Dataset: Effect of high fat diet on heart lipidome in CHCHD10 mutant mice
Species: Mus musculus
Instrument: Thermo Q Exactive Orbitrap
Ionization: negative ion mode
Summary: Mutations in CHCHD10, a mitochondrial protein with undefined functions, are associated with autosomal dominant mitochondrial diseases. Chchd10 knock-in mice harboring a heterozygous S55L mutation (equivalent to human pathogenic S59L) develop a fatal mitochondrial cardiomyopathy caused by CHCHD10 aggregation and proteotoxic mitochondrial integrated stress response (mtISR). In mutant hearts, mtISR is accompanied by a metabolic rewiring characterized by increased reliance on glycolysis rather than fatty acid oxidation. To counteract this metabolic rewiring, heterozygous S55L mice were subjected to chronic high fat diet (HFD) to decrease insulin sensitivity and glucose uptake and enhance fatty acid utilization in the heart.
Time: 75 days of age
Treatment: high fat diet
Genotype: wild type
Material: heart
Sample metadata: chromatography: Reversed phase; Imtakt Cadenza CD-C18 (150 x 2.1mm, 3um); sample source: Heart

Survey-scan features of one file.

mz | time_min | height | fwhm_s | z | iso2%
1090.481 | 14.20 | 1.0e5 | 16 | - | -
1019.494 | 14.20 | 9.5e4 | 16 | 1 | -
1015.641 | 14.20 | 9.1e4 | 14 | 1 | -
935.521 | 14.20 | 7.7e4 | 17 | - | -
1575.109 | 14.20 | 7.4e4 | 9 | 1 | -
894.561 | 14.20 | 6.7e4 | 14 | - | -
1111.487 | 14.20 | 5.3e4 | 6 | 1 | -
218.893 | 14.20 | 4.9e4 | 14 | - | -
875.238 | 14.20 | 4.7e4 | 8 | - | -
1002.507 | 14.22 | 7.0e4 | 20 | - | -
299.259 | 14.22 | 5.6e4 | 15 | - | -
1029.531 | 14.22 | 4.8e4 | 22 | - | -
750.549 | 14.22 | 4.7e4 | 10 | - | -
962.580 | 14.22 | 4.7e4 | 8 | - | -
1061.490 | 14.24 | 1.2e5 | 22 | 1 | -
309.170 | 14.24 | 5.5e4 | 12 | - | -
875.678 | 14.24 | 4.9e4 | 6 | - | -
958.522 | 14.26 | 3.6e5 | 17 | - | -
927.535 | 14.26 | 2.4e5 | 14 | 1 | -
815.544 | 14.26 | 2.1e5 | 14 | - | -
1022.491 | 14.26 | 1.5e5 | 14 | 1 | -
934.519 | 14.26 | 1.3e5 | 17 | - | -
988.540 | 14.26 | 1.1e5 | 16 | 1 | 55
1080.537 | 14.26 | 8.6e4 | 17 | - | -
995.525 | 14.26 | 8.1e4 | 15 | - | -
1094.495 | 14.26 | 7.0e4 | 19 | - | -
650.949 | 14.26 | 6.6e4 | 23 | - | -
977.530 | 14.26 | 6.3e4 | 22 | - | -
1043.498 | 14.26 | 6.1e4 | 17 | - | -
1065.489 | 14.26 | 5.7e4 | 14 | - | -
1088.481 | 14.26 | 4.8e4 | 16 | - | -
1056.529 | 14.26 | 4.7e4 | 5 | - | -
932.521 | 14.28 | 3.4e5 | 17 | - | -
1027.525 | 14.28 | 3.1e5 | 17 | - | -
1078.524 | 14.28 | 2.5e5 | 19 | - | -
945.557 | 14.28 | 1.7e5 | 14 | - | -
1095.513 | 14.28 | 1.2e5 | 21 | - | -
1140.494 | 14.28 | 9.7e4 | 16 | 1 | -
820.518 | 14.28 | 7.6e4 | 10 | - | -
1074.512 | 14.28 | 5.1e4 | 16 | - | -
